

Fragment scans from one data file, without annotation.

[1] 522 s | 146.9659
| Mass | intensity |
| :-: | :-: |
| 61.988 | 100 |
| 117.919 | 2 |
| 146.966 | 1 |

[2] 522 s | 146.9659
| Mass | intensity |
| :-: | :-: |
| 61.988 | 100 |
| 117.919 | 1 |
| 146.966 | 1 |

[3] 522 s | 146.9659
| Mass | intensity |
| :-: | :-: |
| 61.988 | 100 |
| 117.919 | 4 |
| 146.966 | 1 |

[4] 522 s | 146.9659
| Mass | intensity |
| :-: | :-: |
| 61.988 | 100 |
| 117.919 | 2 |
| 146.966 | 2 |

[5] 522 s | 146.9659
| Mass | intensity |
| :-: | :-: |
| 61.988 | 100 |
| 117.919 | 2 |
| 146.966 | 1 |

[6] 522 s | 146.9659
| Mass | intensity |
| :-: | :-: |
| 61.988 | 100 |
| 117.919 | 2 |
| 146.966 | 1 |

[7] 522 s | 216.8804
| Mass | intensity |
| :-: | :-: |
| 61.988 | 100 |
| 170.888 | 89 |
| 188.895 | 5 |
| 216.880 | 39 |

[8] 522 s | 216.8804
| Mass | intensity |
| :-: | :-: |
| 61.988 | 100 |
| 124.891 | 10 |
| 170.888 | 88 |
| 188.895 | 23 |
| 216.880 | 37 |

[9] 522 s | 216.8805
| Mass | intensity |
| :-: | :-: |
| 135.971 | 5 |
| 146.966 | 100 |
| 148.970 | 1 |
| 213.883 | 1 |
| 216.880 | 8 |

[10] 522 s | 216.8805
| Mass | intensity |
| :-: | :-: |
| 61.988 | 100 |
| 170.888 | 88 |
| 188.895 | 8 |
| 216.880 | 38 |

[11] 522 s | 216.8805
| Mass | intensity |
| :-: | :-: |
| 61.988 | 100 |
| 124.891 | 11 |
| 170.888 | 89 |
| 188.895 | 26 |
| 216.881 | 38 |

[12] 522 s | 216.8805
| Mass | intensity |
| :-: | :-: |
| 61.988 | 100 |
| 116.928 | 12 |
| 170.887 | 83 |
| 199.851 | 20 |
| 216.880 | 39 |

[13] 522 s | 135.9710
| Mass | intensity |
| :-: | :-: |
| 135.971 | 100 |

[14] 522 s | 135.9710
| Mass | intensity |
| :-: | :-: |
| 80.965 | 12 |
| 99.926 | 14 |
| 135.971 | 100 |

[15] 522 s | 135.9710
| Mass | intensity |
| :-: | :-: |
| 80.965 | 13 |
| 99.926 | 18 |
| 135.971 | 100 |

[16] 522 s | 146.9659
| Mass | intensity |
| :-: | :-: |
| 146.966 | 100 |

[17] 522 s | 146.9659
| Mass | intensity |
| :-: | :-: |
| 61.988 | 100 |
| 117.919 | 1 |
| 146.966 | 1 |

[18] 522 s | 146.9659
| Mass | intensity |
| :-: | :-: |
| 61.988 | 100 |
| 117.919 | 1 |
| 146.966 | 1 |

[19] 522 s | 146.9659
| Mass | intensity |
| :-: | :-: |
| 61.988 | 100 |
| 117.919 | 3 |
| 146.966 | 1 |

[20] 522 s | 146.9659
| Mass | intensity |
| :-: | :-: |
| 61.988 | 100 |
| 117.919 | 2 |
| 146.966 | 1 |

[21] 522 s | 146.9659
| Mass | intensity |
| :-: | :-: |
| 61.988 | 100 |
| 117.919 | 1 |
| 146.966 | 1 |

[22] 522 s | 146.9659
| Mass | intensity |
| :-: | :-: |
| 61.988 | 100 |
| 117.919 | 2 |
| 146.966 | 1 |

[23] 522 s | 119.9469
| Mass | intensity |
| :-: | :-: |
| 99.926 | 14 |
| 100.926 | 2 |
| 100.934 | 12 |
| 101.934 | 1 |
| 101.981 | 1 |
| 112.986 | 9 |
| 113.926 | 5 |
| 114.934 | 2 |
| 115.921 | 100 |
| 116.921 | 11 |
| 116.928 | 37 |
| 117.919 | 3 |
| 117.929 | 4 |
| 119.947 | 2 |

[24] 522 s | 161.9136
| Mass | intensity |
| :-: | :-: |
| 146.966 | 100 |
| 148.970 | 1 |
| 161.914 | 13 |

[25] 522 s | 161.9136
| Mass | intensity |
| :-: | :-: |
| 61.988 | 4 |
| 100.926 | 2 |
| 115.921 | 100 |
| 157.863 | 2 |
| 161.914 | 27 |

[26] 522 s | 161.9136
| Mass | intensity |
| :-: | :-: |
| 61.988 | 7 |
| 115.921 | 100 |
| 157.863 | 3 |
| 161.914 | 27 |

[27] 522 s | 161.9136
| Mass | intensity |
| :-: | :-: |
| 61.988 | 5 |
| 115.921 | 100 |
| 157.863 | 4 |
| 161.914 | 28 |

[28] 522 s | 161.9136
| Mass | intensity |
| :-: | :-: |
| 61.988 | 4 |
| 100.926 | 6 |
| 115.921 | 100 |
| 157.863 | 3 |
| 161.914 | 27 |

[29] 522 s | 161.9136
| Mass | intensity |
| :-: | :-: |
| 61.988 | 4 |
| 115.921 | 100 |
| 157.863 | 3 |
| 161.914 | 26 |

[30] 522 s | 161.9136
| Mass | intensity |
| :-: | :-: |
| 115.921 | 100 |
| 161.914 | 27 |

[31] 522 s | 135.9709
| Mass | intensity |
| :-: | :-: |
| 80.965 | 12 |
| 99.926 | 16 |
| 100.926 | 9 |
| 135.971 | 100 |

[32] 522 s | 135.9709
| Mass | intensity |
| :-: | :-: |
| 80.965 | 13 |
| 99.926 | 14 |
| 135.971 | 100 |

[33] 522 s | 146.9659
| Mass | intensity |
| :-: | :-: |
| 61.988 | 100 |
| 117.919 | 1 |
| 146.966 | 2 |

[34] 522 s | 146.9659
| Mass | intensity |
| :-: | :-: |
| 61.988 | 100 |
| 117.918 | 3 |
| 146.966 | 1 |

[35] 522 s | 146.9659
| Mass | intensity |
| :-: | :-: |
| 61.988 | 100 |
| 117.919 | 2 |
| 146.966 | 1 |

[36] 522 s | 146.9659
| Mass | intensity |
| :-: | :-: |
| 61.988 | 100 |
| 117.919 | 1 |
| 146.966 | 1 |

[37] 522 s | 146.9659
| Mass | intensity |
| :-: | :-: |
| 61.988 | 100 |
| 117.919 | 2 |
| 146.966 | 1 |

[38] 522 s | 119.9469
| Mass | intensity |
| :-: | :-: |
| 61.988 | 100 |
| 119.947 | 3 |

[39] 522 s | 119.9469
| Mass | intensity |
| :-: | :-: |
| 61.988 | 100 |

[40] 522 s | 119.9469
| Mass | intensity |
| :-: | :-: |
| 61.988 | 100 |

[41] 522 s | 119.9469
| Mass | intensity |
| :-: | :-: |
| 61.988 | 100 |

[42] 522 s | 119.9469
| Mass | intensity |
| :-: | :-: |
| 61.988 | 100 |

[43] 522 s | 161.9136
| Mass | intensity |
| :-: | :-: |
| 61.988 | 5 |
| 115.921 | 100 |
| 157.863 | 2 |
| 161.914 | 27 |

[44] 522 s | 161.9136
| Mass | intensity |
| :-: | :-: |
| 61.988 | 4 |
| 100.926 | 3 |
| 115.921 | 100 |
| 157.863 | 2 |
| 161.914 | 28 |

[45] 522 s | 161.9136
| Mass | intensity |
| :-: | :-: |
| 61.988 | 6 |
| 115.921 | 100 |
| 157.863 | 3 |
| 161.914 | 27 |

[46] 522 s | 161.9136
| Mass | intensity |
| :-: | :-: |
| 61.988 | 4 |
| 115.921 | 100 |
| 157.863 | 4 |
| 161.914 | 28 |

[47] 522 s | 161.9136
| Mass | intensity |
| :-: | :-: |
| 61.988 | 4 |
| 100.926 | 2 |
| 115.921 | 100 |
| 157.863 | 2 |
| 161.914 | 27 |

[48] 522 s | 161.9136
| Mass | intensity |
| :-: | :-: |
| 61.988 | 6 |
| 115.921 | 100 |
| 157.863 | 3 |
| 161.914 | 28 |

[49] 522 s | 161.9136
| Mass | intensity |
| :-: | :-: |
| 61.988 | 5 |
| 115.921 | 100 |
| 157.863 | 3 |
| 161.914 | 27 |

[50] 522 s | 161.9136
| Mass | intensity |
| :-: | :-: |
| 61.988 | 4 |
| 115.921 | 100 |
| 157.863 | 4 |
| 161.914 | 27 |

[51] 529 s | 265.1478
| Mass | intensity |
| :-: | :-: |
| 265.148 | 100 |

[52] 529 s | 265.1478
| Mass | intensity |
| :-: | :-: |
| 96.960 | 24 |
| 265.148 | 100 |

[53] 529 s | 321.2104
| Mass | intensity |
| :-: | :-: |
| 321.210 | 100 |

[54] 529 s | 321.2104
| Mass | intensity |
| :-: | :-: |
| 96.960 | 21 |
| 254.986 | 4 |
| 321.211 | 100 |

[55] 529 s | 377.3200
| Mass | intensity |
| :-: | :-: |
| 69.070 | 31 |
| 157.101 | 10 |
| 377.320 | 100 |

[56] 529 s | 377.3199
| Mass | intensity |
| :-: | :-: |
| 69.070 | 30 |
| 157.101 | 11 |
| 377.320 | 100 |

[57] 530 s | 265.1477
| Mass | intensity |
| :-: | :-: |
| 96.960 | 25 |
| 265.148 | 100 |

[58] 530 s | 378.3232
| Mass | intensity |
| :-: | :-: |
| 69.070 | 18 |
| 355.193 | 14 |
| 378.324 | 100 |

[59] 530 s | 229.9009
| Mass | intensity |
| :-: | :-: |
| 61.988 | 3 |
| 115.921 | 100 |
| 116.929 | 4 |
| 132.924 | 3 |
| 144.924 | 41 |
| 200.851 | 2 |
| 217.901 | 7 |

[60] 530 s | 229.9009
| Mass | intensity |
| :-: | :-: |
| 61.988 | 3 |
| 115.921 | 100 |
| 116.929 | 4 |
| 132.924 | 3 |
| 144.924 | 42 |
| 200.851 | 3 |
| 217.901 | 8 |
